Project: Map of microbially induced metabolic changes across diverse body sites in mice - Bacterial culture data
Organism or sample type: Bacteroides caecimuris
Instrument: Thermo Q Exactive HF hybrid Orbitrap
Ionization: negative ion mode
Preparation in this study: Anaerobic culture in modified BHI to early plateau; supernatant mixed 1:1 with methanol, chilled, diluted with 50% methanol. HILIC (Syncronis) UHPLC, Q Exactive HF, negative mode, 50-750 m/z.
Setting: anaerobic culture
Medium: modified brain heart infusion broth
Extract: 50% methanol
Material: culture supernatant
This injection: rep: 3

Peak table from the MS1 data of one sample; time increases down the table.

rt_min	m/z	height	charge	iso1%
1.08	110.998	2.3e4	-	-
1.08	100.926	1.9e4	-	-
1.09	94.004	6.2e4	-	-
1.09	84.009	2.6e4	-	-
1.09	112.017	2.4e4	-	-
1.11	142.087	4.0e4	1	6
1.11	257.077	2.1e4	1	14
1.11	215.972	1.7e4	-	-
1.11	290.175	1.3e4	-	-
1.12	179.055	8.9e4	1	6
1.12	115.040	2.7e4	-	-
1.12	100.926	2.3e4	-	-
1.12	73.029	2.0e4	-	-
1.12	133.050	1.7e4	-	-
1.12	179.007	1.3e4	-	-
1.13	186.113	2.8e4	1	11
1.13	151.947	2.2e4	-	-
1.13	115.897	1.7e4	-	-
1.14	90.009	5.6e4	-	-
1.14	428.184	3.3e4	1	23
1.16	84.009	2.9e4	-	-
1.17	102.985	4.4e4	-	-
1.18	131.034	5.5e4	1	5
1.18	100.926	2.2e4	-	-
1.19	303.082	1.4e4	-	-
1.21	207.050	6.0e4	-	-
1.27	161.045	8.0e4	1	6
1.27	262.144	2.4e4	1	21
1.28	144.996	1.4e4	-	-
1.29	313.835	3.4e4	1	11
1.29	100.926	2.0e4	-	-
1.29	310.840	1.6e4	-	-
1.29	111.008	1.4e4	-	-
1.31	186.022	5.8e4	-	-
1.31	212.038	1.5e4	-	-
1.31	195.811	1.3e4	-	-
1.33	173.925	5.0e4	-	-
1.35	186.022	6.6e4	1	8
1.35	142.033	5.8e4	1	7
1.35	84.009	3.5e4	-	-
1.36	146.927	1.5e4	-	-
1.37	328.808	3.7e4	1	24
1.38	100.926	1.7e4	-	-
1.38	212.936	1.5e4	-	-
1.41	202.907	1.5e4	-	-
1.42	95.025	1.8e4	-	-
1.42	139.944	1.3e4	-	-
1.43	183.933	9.4e4	-	-
1.46	326.098	4.7e4	1	22
1.46	174.962	1.9e4	-	-
1.46	400.134	1.5e4	-	-
1.46	331.113	1.4e4	-	-
1.47	218.085	1.2e5	-	-
1.47	172.061	1.1e5	1	6
1.47	100.914	1.0e5	-	-
1.47	277.058	9.6e4	-	-
1.47	241.028	6.9e4	-	-
1.47	142.087	5.2e4	-	-
1.47	125.060	5.2e4	-	-
1.47	128.071	4.6e4	-	-
1.47	117.924	4.4e4	-	-
1.47	279.055	3.1e4	-	-
1.47	215.053	2.2e4	-	-
1.47	389.155	2.0e4	-	-
1.47	267.097	1.6e4	-	-
1.48	281.123	1.2e5	1	11
1.48	140.017	1.1e5	-	-
1.48	100.952	1.1e5	-	-
1.48	285.054	5.4e4	1	11
1.48	186.022	4.2e4	-	-
1.48	428.184	2.3e4	-	-
1.48	110.035	1.9e4	-	-
1.48	135.045	1.8e4	-	-
1.48	161.081	1.7e4	-	-
1.48	253.118	1.6e4	-	-
1.48	409.309	1.6e4	-	-
1.48	156.102	1.4e4	-	-
1.48	223.108	1.4e4	-	-
1.48	195.040	1.3e4	-	-
1.49	155.873	7.9e4	-	-
1.49	259.107	7.0e4	1	17
1.49	129.055	6.6e4	-	-
1.49	271.165	4.5e4	-	-
1.49	115.943	4.2e4	1	10
1.49	194.905	3.4e4	-	-
1.49	180.923	3.3e4	-	-
1.49	144.955	3.2e4	-	-
1.49	227.103	2.6e4	-	-
1.49	198.076	2.4e4	-	-
1.49	259.111	2.4e4	-	-
1.49	209.066	2.1e4	-	-
1.49	166.032	2.1e4	-	-
1.49	89.040	2.1e4	-	-
1.49	86.061	2.0e4	-	-
1.49	182.081	1.8e4	-	-
1.49	187.060	1.7e4	-	-
1.49	286.139	1.5e4	-	-
1.49	407.184	1.4e4	-	-
1.49	111.045	1.3e4	-	-
1.50	200.092	6.4e4	1	11
1.50	172.954	4.1e4	-	-
1.50	396.248	2.6e4	1	31
1.50	144.956	2.5e4	-	-
1.50	271.094	2.3e4	-	-
1.50	230.102	2.0e4	-	-
1.50	224.092	1.7e4	-	-
1.50	171.065	1.6e4	-	-
1.50	271.129	1.4e4	-	-
1.51	130.050	1.1e5	-	-
1.51	151.039	6.4e4	-	-
1.51	189.040	5.1e4	-	-
1.51	228.033	4.2e4	1	13
1.51	175.097	2.5e4	-	-
1.51	253.049	2.2e4	-	-
1.51	210.022	2.2e4	-	-
1.51	438.222	2.0e4	-	-
1.51	317.058	1.6e4	-	-
1.51	343.211	1.3e4	-	-
1.51	203.055	1.3e4	-	-
1.52	87.008	9.4e4	-	-
1.52	102.019	5.5e4	-	-
1.52	142.050	3.0e4	-	-
1.52	115.944	3.0e4	-	-
1.52	191.072	2.7e4	-	-
1.52	159.065	2.6e4	-	-
1.52	100.940	2.0e4	-	-
1.52	163.060	1.9e4	-	-
1.52	176.038	1.8e4	-	-
1.52	98.949	1.7e4	-	-
1.52	89.040	1.5e4	-	-
1.52	100.925	1.4e4	-	-
1.53	197.045	4.4e4	-	-
1.53	158.938	4.1e4	-	-
1.53	192.963	2.7e4	-	-
1.53	192.066	1.6e4	-	-
1.53	235.925	1.3e4	-	-
1.54	107.050	5.8e4	-	-
1.54	120.996	4.1e4	-	-
1.54	311.167	2.3e4	-	-
1.54	89.009	1.7e4	-	-
1.54	153.055	1.3e4	-	-
1.57	131.071	1.2e5	-	-
1.57	333.109	1.0e5	1	15
1.57	100.952	9.8e4	-	-
1.57	204.040	7.9e4	1	9
1.57	161.045	6.8e4	-	-
1.57	137.045	2.2e4	-	-
1.57	272.091	1.4e4	-	-
1.58	191.965	1.2e5	-	-
1.58	98.906	1.0e5	-	-
1.58	221.044	9.2e4	1	12
1.58	202.928	8.1e4	-	-
1.58	141.019	7.5e4	-	-
1.58	156.996	6.2e4	-	-
1.58	113.006	5.7e4	-	-
1.58	108.935	5.4e4	-	-
1.58	145.050	5.1e4	-	-
1.58	145.926	5.1e4	-	-
1.58	113.024	4.8e4	-	-
1.58	146.927	4.4e4	-	-
1.58	144.891	3.1e4	-	-
1.58	382.233	2.7e4	-	-
1.58	149.045	2.4e4	-	-
1.58	110.933	2.3e4	-	-
1.58	123.008	2.2e4	-	-
1.58	213.087	2.1e4	-	-
1.58	173.081	2.1e4	-	-
1.58	346.915	1.9e4	-	-
1.58	209.092	1.8e4	-	-
1.58	112.040	1.6e4	-	-
1.58	278.138	1.6e4	-	-
1.58	281.113	1.5e4	-	-
1.58	388.222	1.4e4	-	-
1.58	394.196	1.3e4	-	-
1.58	217.064	1.3e4	-	-
1.59	257.149	1.3e5	1	14
1.59	190.086	1.0e5	1	13
1.59	196.097	8.9e4	1	10
1.59	255.170	7.6e4	1	13
1.59	248.998	6.4e4	1	14
1.59	115.897	4.1e4	-	-
1.59	187.097	4.0e4	-	-
1.59	101.024	3.6e4	-	-
1.59	173.045	3.5e4	-	-
1.59	339.154	3.4e4	-	-
1.59	246.004	3.3e4	-	-
1.59	305.113	3.2e4	-	-
1.59	212.092	3.2e4	-	-
1.59	100.905	3.1e4	-	-
1.59	245.095	3.0e4	-	-
1.59	285.181	2.9e4	-	-
1.59	273.090	2.8e4	-	-
1.59	382.149	2.8e4	-	-
1.59	114.934	2.5e4	-	-
1.59	159.029	2.2e4	-	-
1.59	157.870	2.2e4	-	-
1.59	100.904	2.2e4	-	-
1.59	255.134	2.1e4	-	-
1.59	231.967	2.1e4	-	-
1.59	194.085	2.0e4	-	-
1.59	178.050	1.9e4	-	-
1.59	299.196	1.9e4	-	-
1.59	219.086	1.8e4	-	-
1.59	354.238	1.6e4	-	-
1.59	129.018	1.6e4	-	-
1.59	237.087	1.6e4	-	-
1.59	125.024	1.6e4	-	-
1.59	412.052	1.5e4	-	-
1.59	315.985	1.5e4	-	-
1.59	137.917	1.5e4	-	-
1.59	121.913	1.4e4	-	-
1.59	117.055	1.4e4	-	-
1.59	243.043	1.4e4	-	-
1.59	226.799	1.4e4	-	-
1.59	69.009	1.4e4	-	-
1.59	244.027	1.4e4	-	-
1.59	180.972	1.3e4	-	-
1.59	242.048	1.3e4	-	-
1.60	130.087	9.6e4	-	-
1.60	344.123	7.0e4	-	-
1.60	188.970	4.9e4	-	-
1.60	296.064	3.9e4	-	-
1.60	216.087	2.8e4	-	-
1.60	325.183	2.6e4	-	-
1.60	123.012	2.5e4	-	-
1.60	183.077	2.3e4	-	-
1.60	119.034	2.1e4	-	-
1.60	185.962	2.0e4	-	-
1.60	293.174	2.0e4	-	-
1.60	303.082	1.6e4	-	-
1.60	119.036	1.6e4	-	-
1.60	124.954	1.5e4	-	-
1.60	298.061	1.5e4	-	-
1.60	275.139	1.5e4	-	-
1.60	274.075	1.4e4	-	-
1.60	339.198	1.4e4	-	-
1.60	108.996	1.4e4	-	-
1.61	137.035	4.8e4	-	-
1.61	87.045	4.0e4	-	-
1.62	100.914	1.1e5	-	-
1.62	100.952	8.4e4	-	-
1.62	117.042	4.9e4	-	-
1.62	177.022	2.6e4	-	-
1.62	105.019	2.6e4	-	-
1.62	96.960	2.3e4	-	-
1.62	269.887	1.8e4	-	-
1.62	233.928	1.4e4	-	-
1.63	273.072	1.2e5	-	-
1.63	116.995	1.1e5	-	-
1.63	227.066	6.5e4	-	-
1.63	237.978	5.8e4	-	-
1.63	468.131	5.1e4	1	28
1.63	127.001	4.9e4	-	-
1.63	229.082	3.4e4	-	-
1.63	431.086	1.9e4	-	-
1.63	310.139	1.8e4	-	-
1.63	294.108	1.4e4	-	-
1.63	201.022	1.4e4	-	-
1.63	138.859	1.4e4	-	-
1.63	192.969	1.4e4	-	-
1.63	290.895	1.4e4	-	-
1.63	56.980	1.3e4	-	-
1.63	320.043	1.3e4	-	-
1.64	100.952	1.2e5	1	11
1.64	204.069	9.9e4	1	10
1.64	155.034	8.2e4	-	-
1.64	170.990	6.1e4	-	-
1.64	232.931	5.0e4	-	-
1.64	267.889	4.6e4	-	-
1.64	157.872	3.3e4	-	-
1.64	177.040	2.7e4	-	-
1.64	210.076	2.7e4	-	-
1.64	170.988	2.5e4	-	-
1.64	215.996	2.4e4	-	-
1.64	126.998	2.4e4	-	-
1.64	230.081	1.9e4	-	-
1.64	243.097	1.8e4	-	-
1.64	233.065	1.8e4	-	-
1.64	100.925	1.7e4	-	-
1.64	212.038	1.6e4	-	-
1.64	332.043	1.3e4	-	-
1.65	116.995	1.2e5	-	-
1.65	187.941	1.1e5	-	-
1.65	136.862	9.8e4	-	-
1.65	220.097	5.7e4	-	-
1.65	136.861	3.8e4	-	-
1.65	263.043	3.5e4	-	-
1.65	128.928	3.5e4	-	-
1.65	168.066	3.3e4	-	-
1.65	229.936	2.8e4	-	-
1.65	398.064	2.5e4	-	-
1.65	187.006	2.4e4	-	-
1.65	115.003	2.3e4	-	-
1.65	269.916	2.0e4	-	-
1.65	345.127	1.7e4	-	-
1.65	97.029	1.4e4	-	-
1.65	135.894	1.4e4	-	-
1.65	265.146	1.3e4	-	-
1.66	57.975	4.9e4	-	-
1.66	93.009	3.2e4	-	-
1.66	206.988	3.1e4	-	-
1.66	225.915	3.0e4	-	-
1.66	185.064	2.4e4	-	-
1.66	470.147	2.2e4	-	-
1.66	100.940	2.1e4	-	-
1.66	222.962	1.8e4	-	-
1.67	116.672	3.2e4	-	-
1.67	100.926	2.3e4	-	-
1.68	100.914	1.2e5	-	-
1.68	102.937	9.5e4	-	-
1.68	116.035	6.7e4	-	-
1.68	224.802	6.1e4	-	-
1.68	214.917	5.8e4	-	-
1.68	271.931	2.7e4	-	-
1.68	115.897	2.4e4	-	-
1.68	216.915	2.4e4	-	-
1.68	226.801	2.2e4	-	-
1.68	100.941	1.9e4	-	-
1.68	169.833	1.9e4	-	-
1.68	103.938	1.7e4	-	-
1.68	114.949	1.6e4	-	-
1.68	94.029	1.5e4	-	-
1.68	265.040	1.4e4	-	-
1.68	306.852	1.3e4	-	-
1.68	165.041	1.3e4	-	-
1.68	178.940	1.3e4	-	-
1.69	144.890	3.6e4	-	-
1.69	117.358	2.9e4	-	-
1.69	117.527	2.7e4	-	-
1.69	167.836	2.4e4	-	-
1.69	83.930	2.3e4	-	-
1.69	88.988	1.9e4	-	-
1.69	268.025	1.6e4	-	-
1.69	101.914	1.3e4	-	-
1.70	116.713	3.4e4	-	-
1.70	116.513	3.0e4	-	-
1.70	117.325	2.7e4	-	-
1.70	277.859	1.6e4	-	-
1.71	116.672	6.2e4	-	-
1.71	117.367	5.0e4	-	-
1.71	116.681	4.9e4	-	-
1.71	279.008	3.6e4	-	-
1.71	117.500	1.9e4	-	-
1.71	237.923	1.5e4	-	-
1.71	188.941	1.5e4	-	-
1.71	119.975	1.4e4	-	-
1.72	257.946	3.6e4	-	-
1.72	116.326	2.7e4	-	-
1.72	116.714	2.6e4	-	-
1.72	117.928	2.3e4	-	-
1.72	216.914	2.3e4	-	-
1.72	117.717	2.2e4	-	-
1.72	196.061	2.1e4	-	-
1.72	117.924	2.0e4	-	-
1.72	116.341	2.0e4	-	-
1.72	117.542	1.7e4	-	-
1.72	287.956	1.7e4	-	-
1.72	119.175	1.6e4	-	-
1.72	114.920	1.5e4	-	-
1.72	117.281	1.5e4	-	-
1.72	117.419	1.5e4	-	-
1.72	118.926	1.4e4	-	-
1.73	73.018	6.7e4	-	-
1.73	116.687	5.8e4	-	-
1.73	288.964	4.6e4	-	-
1.73	117.527	3.9e4	-	-
1.73	298.964	3.9e4	-	-
1.73	136.974	1.6e4	-	-
1.73	84.938	1.6e4	-	-
1.73	117.893	1.4e4	-	-
1.73	117.557	1.4e4	-	-
1.74	117.352	5.7e4	-	-
1.74	115.148	2.3e4	-	-
1.74	118.934	2.0e4	-	-
1.74	59.996	1.7e4	-	-
1.74	226.755	1.4e4	-	-
1.75	296.966	8.7e4	-	-
1.75	345.092	5.0e4	-	-
1.75	116.713	4.4e4	-	-
1.75	120.026	4.3e4	-	-
1.75	117.325	3.6e4	-	-
1.75	117.919	3.4e4	-	-
1.75	116.326	2.2e4	-	-
1.75	117.718	2.2e4	-	-
1.75	117.542	2.2e4	-	-
1.75	100.927	1.6e4	-	-
1.75	115.825	1.6e4	-	-
1.76	117.367	5.6e4	3	37
1.76	116.687	4.3e4	-	-
1.76	155.939	3.7e4	-	-
1.76	99.026	2.4e4	-	-
1.76	116.498	2.0e4	-	-
1.76	116.698	1.6e4	-	-
1.76	116.540	1.6e4	-	-
1.76	118.584	1.5e4	-	-
1.77	144.890	2.1e4	-	-
1.77	99.027	1.9e4	-	-
1.77	101.013	1.9e4	-	-
1.77	402.124	1.3e4	-	-
1.77	118.039	1.3e4	-	-
